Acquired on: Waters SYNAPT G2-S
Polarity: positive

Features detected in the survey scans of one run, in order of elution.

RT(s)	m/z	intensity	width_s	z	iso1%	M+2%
466	409.182	2.9e3	62	-	-	-
466	671.476	2.7e3	30	-	-	-
469	666.641	3.8e3	40	-	-	-
469	538.491	3.5e3	177	-	-	-
471	719.542	3.1e3	40	-	-	-
473	716.551	3.4e3	143	-	-	-
473	590.426	2.3e3	47	-	-	-
475	717.508	4.7e3	219	-	-	-
475	505.392	3.0e3	17	-	-	-
475	535.333	2.9e3	36	-	-	-
475	965.716	2.8e3	56	-	-	-
475	727.951	2.4e3	19	-	-	-
475	749.036	2.2e3	19	-	-	-
475	1128.684	2.2e3	47	-	-	-
477	455.337	3.2e3	134	-	-	-
477	660.438	2.9e3	43	-	-	-
477	687.201	2.3e3	32	-	-	-
479	621.445	4.8e3	317	-	-	-
479	728.582	4.3e3	19	-	-	-
479	696.577	4.2e3	257	-	-	-
479	749.538	3.9e3	62	-	-	-
479	382.113	2.9e3	322	-	-	-
479	355.283	2.4e3	72	-	-	-
479	743.521	2.4e3	14	-	-	-
479	592.498	2.1e3	17	-	-	-
481	411.398	6.6e3	36	-	-	-
481	299.258	4.0e3	573	-	-	-
481	929.670	3.4e3	364	-	-	-
481	439.341	2.9e3	16	-	-	-
481	365.277	2.8e3	32	-	-	-
481	616.959	2.8e3	40	2	108	-
481	617.886	2.8e3	196	-	-	-
481	431.392	2.7e3	134	-	-	-
481	645.902	2.3e3	29	-	-	-
481	868.616	2.1e3	17	-	-	-
483	906.687	3.6e3	17	-	-	-
483	473.321	3.2e3	38	-	-	-
483	776.559	3.0e3	19	-	-	-
483	587.868	3.0e3	198	-	-	-
483	536.613	3.0e3	53	-	-	-
483	609.281	2.8e3	12	-	-	-
483	367.334	2.5e3	25	-	-	-
483	495.440	2.1e3	19	-	-	-
485	693.621	4.6e3	353	-	-	-
485	737.545	4.1e3	106	-	-	-
485	628.954	2.8e3	96	-	-	-
485	1156.698	2.5e3	30	-	-	-
485	279.093	2.4e3	25	-	-	-
485	703.415	2.3e3	26	-	-	-
488	667.606	7.1e3	298	-	-	-
488	1009.744	2.8e3	187	-	-	-
488	612.555	2.8e3	68	-	-	-
488	759.523	2.4e3	30	-	-	-
488	697.579	2.3e3	23	-	-	-
490	123.044	2.8e3	271	-	-	-
490	654.409	2.5e3	79	-	-	-
490	400.254	2.1e3	29	-	-	-
492	523.379	1.4e4	10	-	-	-
492	539.354	7.6e3	8	-	-	-
492	619.469	4.9e3	151	-	-	-
492	766.553	4.1e3	47	-	-	-
492	678.478	3.6e3	106	-	-	-
492	573.359	3.0e3	45	-	-	-
492	654.602	3.0e3	224	-	-	-
492	1097.796	2.7e3	75	-	-	-
492	749.520	2.6e3	21	-	-	-
492	383.140	2.4e3	19	-	-	-
492	150.112	2.2e3	34	-	-	-
494	501.397	1.0e4	8	-	-	-
494	591.435	3.1e3	175	-	-	-
494	709.495	3.0e3	21	-	-	-
494	689.427	2.5e3	38	-	-	-
494	662.462	2.4e3	23	-	-	-
496	692.618	9.0e3	355	-	-	-
496	608.472	3.1e3	134	-	-	-
496	1126.830	2.9e3	147	-	-	-
496	1141.823	2.8e3	70	-	-	-
496	369.351	2.6e3	38	-	-	-
496	230.165	2.2e3	21	-	-	-
496	381.252	2.2e3	10	-	-	-
498	603.438	3.1e3	143	-	-	-
498	558.415	2.6e3	34	-	-	-
498	297.241	2.4e3	47	-	-	-
498	548.612	2.4e3	64	-	-	-
498	431.241	2.2e3	12	-	-	-
498	565.853	2.0e3	10	-	-	-
500	815.590	3.6e3	126	-	-	-
500	709.501	3.0e3	34	-	-	-
500	533.385	2.8e3	15	-	-	-
500	429.376	2.6e3	160	-	-	-
500	1145.758	2.5e3	21	-	-	-
500	548.900	2.4e3	30	-	-	-
502	503.308	4.1e3	100	-	-	-
502	760.579	3.2e3	60	-	-	-
502	749.463	2.9e3	36	-	-	-
502	600.519	2.7e3	43	-	-	-
502	501.339	2.7e3	24	-	-	-
502	606.460	2.6e3	13	-	-	-
502	305.247	2.1e3	49	-	-	-
504	705.507	1.2e4	183	-	-	-
504	689.532	9.7e3	200	-	-	-
504	1194.817	3.9e3	21	1	79	-
504	682.633	2.6e3	26	-	-	-
504	303.304	2.5e3	66	-	-	-
504	680.619	2.4e3	102	-	-	-
506	1040.632	3.0e3	56	-	-	-
506	616.499	2.7e3	64	-	-	-
506	712.607	2.7e3	38	-	-	-
506	785.488	2.6e3	43	-	-	-
506	168.150	2.4e3	54	-	-	-
506	403.360	2.4e3	38	-	-	-
509	910.661	3.6e3	298	-	-	-
509	617.456	2.8e3	36	-	-	-
509	564.505	2.8e3	47	-	-	-
509	769.606	2.6e3	45	-	-	-
509	1170.859	2.5e3	13	-	-	-
509	250.178	2.5e3	72	-	-	-
509	628.500	2.5e3	15	-	-	-
509	735.518	2.4e3	17	-	-	-
509	553.638	2.2e3	15	-	-	-
511	685.577	5.2e3	364	-	-	-
511	603.496	4.8e3	232	-	-	-
511	551.329	4.6e3	224	-	-	-
511	715.547	4.3e3	183	-	-	-
511	741.460	3.9e3	328	-	-	-
511	569.434	3.7e3	43	-	-	-
511	651.475	3.7e3	85	-	-	-
511	419.352	3.5e3	19	-	-	-
511	548.504	3.2e3	15	-	-	-
511	475.414	2.7e3	49	-	-	-
511	1053.769	2.6e3	49	-	-	-
511	497.378	2.4e3	27	-	-	-
513	706.509	5.9e3	100	-	-	-
513	745.537	3.4e3	36	-	-	-
513	634.489	3.2e3	68	-	-	-
513	587.465	3.0e3	147	-	-	-
513	168.047	2.9e3	300	-	-	-
513	743.521	2.8e3	22	-	-	-
513	604.355	2.7e3	64	-	-	-
513	762.219	2.4e3	25	-	-	-
513	778.045	2.3e3	25	-	-	-
515	441.323	3.3e3	123	-	-	-
515	529.371	3.1e3	119	-	-	-
515	632.474	3.0e3	36	-	-	-
515	732.533	2.9e3	22	-	-	-
515	619.526	2.5e3	32	-	-	-
517	783.573	5.2e3	202	-	-	-
517	577.418	5.0e3	362	-	-	-
517	639.899	3.2e3	298	-	-	-
517	673.485	2.7e3	36	-	-	-
517	443.304	2.7e3	113	-	-	-
519	759.522	2.4e3	21	-	-	-
521	722.506	3.6e3	38	-	-	-
521	560.502	3.0e3	36	-	-	-
521	667.452	2.9e3	17	-	-	-
521	1082.804	2.4e3	47	-	-	-
521	351.254	2.1e3	32	-	-	-
523	767.600	1.5e4	149	1	53	-
523	633.485	7.5e3	93	-	-	-
523	365.277	2.5e3	23	-	-	-
523	355.070	2.4e3	53	-	-	-
526	780.635	4.3e3	251	-	-	-
526	1084.657	2.9e3	274	-	-	-
526	718.566	2.2e3	15	-	-	-
526	1009.746	2.1e3	13	-	-	-
528	776.562	3.0e3	21	-	-	-
528	513.387	2.6e3	23	-	-	-
528	609.280	2.5e3	28	-	-	-
530	521.333	2.9e3	19	-	-	-
530	285.242	2.7e3	97	-	-	-
530	538.491	2.4e3	8	-	-	-
532	656.536	3.9e3	21	-	-	-
532	784.578	3.3e3	219	-	-	-
532	660.437	3.1e3	34	-	-	-
532	547.335	2.4e3	32	-	-	-
534	709.537	3.5e3	40	-	-	-
534	750.521	2.8e3	29	-	-	-
534	409.182	2.7e3	12	-	-	-
534	762.218	2.5e3	32	-	-	-
534	833.638	2.1e3	21	-	-	-
536	501.339	3.0e3	25	-	-	-
536	778.553	2.5e3	21	-	-	-
536	573.359	2.3e3	47	-	-	-
539	785.488	2.6e3	14	-	-	-
539	575.465	2.5e3	21	-	-	-
539	383.314	2.3e3	16	-	-	-
541	672.535	3.8e3	43	-	-	-
541	604.502	3.3e3	70	-	-	-
541	707.520	2.8e3	21	-	-	-
541	561.489	2.7e3	62	-	-	-
541	714.478	2.6e3	54	-	-	-
541	612.556	2.6e3	34	-	-	-
541	535.902	2.5e3	25	-	-	-
541	1156.699	2.3e3	19	-	-	-
543	610.184	3.3e3	322	-	-	-
543	483.370	3.0e3	108	-	-	-
543	759.567	2.8e3	17	-	-	-
543	337.273	2.7e3	25	-	-	-
543	836.587	2.5e3	49	-	-	-
543	727.951	2.1e3	19	-	-	-
